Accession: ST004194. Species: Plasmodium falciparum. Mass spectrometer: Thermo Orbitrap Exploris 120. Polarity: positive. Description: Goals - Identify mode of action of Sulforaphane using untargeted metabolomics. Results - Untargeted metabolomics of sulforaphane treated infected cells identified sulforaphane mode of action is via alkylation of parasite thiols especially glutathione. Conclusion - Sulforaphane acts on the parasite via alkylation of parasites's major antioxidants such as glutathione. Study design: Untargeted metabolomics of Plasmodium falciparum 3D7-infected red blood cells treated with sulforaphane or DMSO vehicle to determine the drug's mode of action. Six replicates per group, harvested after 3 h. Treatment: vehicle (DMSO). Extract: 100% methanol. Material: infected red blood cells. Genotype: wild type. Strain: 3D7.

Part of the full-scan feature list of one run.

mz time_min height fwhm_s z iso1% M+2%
617.220 10.15 3.0e5 10 - - -
473.176 10.15 2.4e5 10 - - -
166.089 10.17 1.8e6 95 - - -
406.132 10.17 6.7e5 11 - - -
760.424 10.17 5.4e5 8 - - -
235.634 10.17 3.7e5 12 - - -
123.044 10.17 2.9e5 12 - - -
463.278 10.17 2.4e5 12 - - -
274.092 10.18 7.7e5 14 - - -
227.169 10.18 2.9e5 14 - - -
292.103 10.18 2.6e5 13 - - -
470.261 10.18 2.4e5 18 - - -
429.208 10.18 2.3e5 13 - - -
632.289 10.20 5.0e5 12 - - -
672.360 10.20 3.9e5 11 - - -
518.246 10.20 3.0e5 14 - - -
384.150 10.21 4.8e5 13 - - -
175.108 10.21 3.3e5 17 - - -
679.481 10.21 3.0e5 22 - - -
855.477 10.21 2.7e5 6 - - -
212.088 10.23 1.1e6 26 - - -
377.141 10.23 3.8e5 11 - - -
74.096 10.24 1.5e6 35 - - -
760.311 10.24 4.9e5 5 - - -
215.175 10.24 4.1e5 161 - - -
370.052 10.24 3.3e5 16 - - -
231.111 10.24 2.9e5 11 - - -
389.255 10.26 5.1e5 160 - - -
166.089 10.27 1.9e6 9 - - -
637.136 10.27 7.6e5 17 - - -
684.582 10.27 6.3e5 5 - - -
73.903 10.27 5.4e5 4 - - -
213.092 10.27 4.5e5 24 - - -
320.091 10.27 4.1e5 16 - - -
695.134 10.27 3.6e5 9 - - -
213.087 10.27 3.5e5 12 - - -
848.637 10.27 3.0e5 12 - - -
136.062 10.27 2.7e5 5 - - -
351.159 10.27 2.4e5 14 - - -
413.298 10.27 2.3e5 28 - - -
342.265 10.27 2.3e5 10 - - -
133.133 10.29 6.0e5 94 - - -
763.605 10.29 5.5e5 29 - - -
736.576 10.29 3.1e5 19 - - -
375.239 10.29 2.8e5 61 - - -
814.688 10.30 1.7e6 27 - - -
212.088 10.30 1.2e6 15 - - -
212.103 10.30 1.0e6 5 - - -
759.573 10.30 6.4e5 23 - - -
426.048 10.30 4.9e5 16 - - -
518.293 10.30 4.9e5 16 - - -
313.114 10.30 4.5e5 12 - - -
760.645 10.30 4.5e5 9 - - -
801.685 10.30 3.4e5 26 1 50 -
684.683 10.30 2.7e5 8 - - -
760.200 10.30 2.6e5 15 - - -
789.677 10.30 2.4e5 16 - - -
1011.180 10.32 1.1e6 14 1 37 -
774.601 10.32 5.9e5 24 - - -
808.585 10.32 4.1e5 27 - - -
731.606 10.32 3.7e5 23 - - -
189.123 10.32 3.2e5 20 - - -
635.157 10.32 2.5e5 9 - - -
453.364 10.33 9.6e5 150 - - -
247.129 10.33 7.5e5 16 - - -
212.086 10.33 6.6e5 7 - - -
679.550 10.33 5.3e5 37 - - -
227.183 10.33 4.6e5 76 - - -
664.068 10.33 3.7e5 12 - - -
285.241 10.35 8.2e5 76 - - -
788.671 10.35 7.8e5 28 - - -
361.228 10.35 6.7e5 15 - - -
996.674 10.35 4.9e5 10 - - -
177.087 10.35 3.8e5 15 - - -
349.067 10.35 3.2e5 15 - - -
162.076 10.35 3.0e5 32 - - -
344.291 10.35 2.8e5 46 - - -
684.783 10.37 4.7e5 6 - - -
811.669 10.37 3.8e5 23 1 63 -
335.064 10.37 3.7e5 13 - - -
212.083 10.37 3.2e5 17 - - -
724.084 10.37 3.0e5 26 - - -
855.350 10.37 2.8e5 7 - - -
428.037 10.38 1.6e6 15 - - -
524.058 10.38 8.7e5 15 - - -
353.075 10.38 4.5e5 16 - - -
842.719 10.38 2.2e5 21 - - -
400.219 10.38 2.2e5 10 - - -
213.095 10.40 1.1e6 26 - - -
73.903 10.40 9.9e5 13 - - -
437.247 10.40 9.4e5 18 2 30 -
231.097 10.40 7.8e5 38 - - -
345.078 10.40 7.4e5 16 - - -
790.623 10.40 5.9e5 27 - - -
675.101 10.40 4.6e5 14 - - -
285.743 10.40 3.6e5 24 - - -
544.237 10.40 2.7e5 16 - - -
997.175 10.40 2.2e5 7 - - -
758.570 10.41 1.3e6 27 - - -
787.669 10.41 1.3e6 29 - - -
762.599 10.41 1.2e6 24 - - -
703.575 10.41 9.9e5 29 1 47 -
995.671 10.43 8.9e5 13 2 90 -
194.085 10.43 6.8e5 45 - - -
784.586 10.43 6.6e5 27 1 49 -
760.645 10.43 6.4e5 10 - - -
760.424 10.43 6.0e5 5 - - -
242.629 10.43 5.1e5 14 - - -
668.110 10.43 4.8e5 15 2 69 -
131.118 10.43 4.5e5 74 - - -
690.114 10.43 3.0e5 15 - - -
185.077 10.43 2.7e5 23 - - -
1017.652 10.43 2.4e5 13 - - -
212.090 10.44 1.1e6 8 - - -
787.605 10.44 8.2e5 27 - - -
1006.661 10.44 8.0e5 15 2 77 -
291.500 10.44 3.7e5 21 3 72 -
769.660 10.44 2.8e5 16 2 68 -
811.604 10.44 2.7e5 15 - - -
214.099 10.46 1.1e6 27 1 16 -
875.204 10.46 1.0e6 25 1 39 -
136.062 10.46 6.3e5 9 - - -
1007.663 10.46 3.9e5 13 - - -
154.134 10.46 3.0e5 8 - - -
212.102 10.47 1.5e6 23 - - -
75.613 10.47 1.3e6 146 - - -
149.128 10.47 7.6e5 22 - - -
760.538 10.47 6.4e5 8 - - -
817.707 10.47 6.0e5 24 - - -
212.105 10.47 5.3e5 17 - - -
400.244 10.47 4.7e5 62 - - -
684.382 10.47 4.0e5 15 - - -
84.510 10.47 3.7e5 26 - - -
229.182 10.47 3.5e5 18 - - -
375.199 10.47 3.3e5 16 - - -
843.732 10.47 2.6e5 17 - - -
809.589 10.47 2.6e5 31 - - -
812.616 10.47 2.4e5 16 - - -
167.093 10.47 2.2e5 14 - - -
250.047 10.49 7.8e5 14 - - -
235.689 10.49 5.1e5 7 - - -
348.257 10.49 3.1e5 41 - - -
243.170 10.49 2.9e5 19 - - -
262.051 10.49 2.7e5 19 - - -
687.102 10.49 2.6e5 25 - - -
435.330 10.49 2.5e5 9 - - -
775.604 10.49 2.5e5 27 - - -
279.159 10.49 2.3e5 40 - - -
381.146 10.50 6.0e5 11 - - -
331.254 10.50 2.8e5 11 - - -
234.097 10.50 2.6e5 25 - - -
780.650 10.50 2.5e5 20 2 113 -
445.205 10.50 2.3e5 12 - - -
170.058 10.52 1.5e6 13 - - -
710.310 10.52 1.1e6 13 - - -
212.107 10.52 2.9e5 25 - - -
432.220 10.53 1.2e6 13 1 25 -
686.099 10.53 1.0e6 27 - - -
456.209 10.53 6.9e5 29 - - -
266.142 10.53 6.3e5 13 - - -
222.645 10.53 3.8e5 9 - - -
701.339 10.53 3.5e5 10 - - -
911.162 10.53 3.3e5 5 2 100 -
444.201 10.55 1.1e6 10 - - -
453.327 10.55 8.5e5 41 - - -
247.140 10.55 7.2e5 13 - - -
309.129 10.55 6.3e5 12 - - -
323.164 10.55 5.9e5 6 2 30 -
342.166 10.55 5.6e5 47 - - -
395.161 10.55 2.7e5 19 - - -
332.091 10.55 2.7e5 39 - - -
542.289 10.55 2.5e5 12 - - -
257.153 10.56 6.2e5 48 - - -
684.482 10.56 4.3e5 6 - - -
242.115 10.56 2.6e5 9 - - -
300.159 10.56 2.4e5 32 - - -
375.224 10.58 2.2e6 15 1 22 -
88.076 10.58 1.2e6 154 - - -
112.050 10.58 7.3e5 12 - - -
711.314 10.58 4.5e5 15 - - -
315.159 10.58 3.5e5 34 - - -
760.759 10.58 3.4e5 6 - - -
362.077 10.58 3.3e5 12 - - -
684.382 10.58 3.1e5 6 - - -
340.747 10.58 2.7e5 16 - - -
344.066 10.59 2.0e6 14 1 12 -
214.119 10.59 9.5e5 14 - - -
760.537 10.59 4.9e5 5 - - -
425.207 10.59 2.7e5 9 - - -
91.095 10.59 2.2e5 24 - - -
495.102 10.61 5.8e5 12 - - -
439.194 10.61 4.9e5 15 - - -
258.099 10.61 4.2e5 15 - - -
759.223 10.61 3.7e5 130 - - -
123.040 10.61 2.5e5 12 - - -
188.128 10.61 2.5e5 21 - - -
340.245 10.62 6.2e5 22 - - -
629.326 10.62 2.8e5 15 - - -
242.223 10.62 2.7e5 51 - - -
586.312 10.62 2.7e5 12 - - -
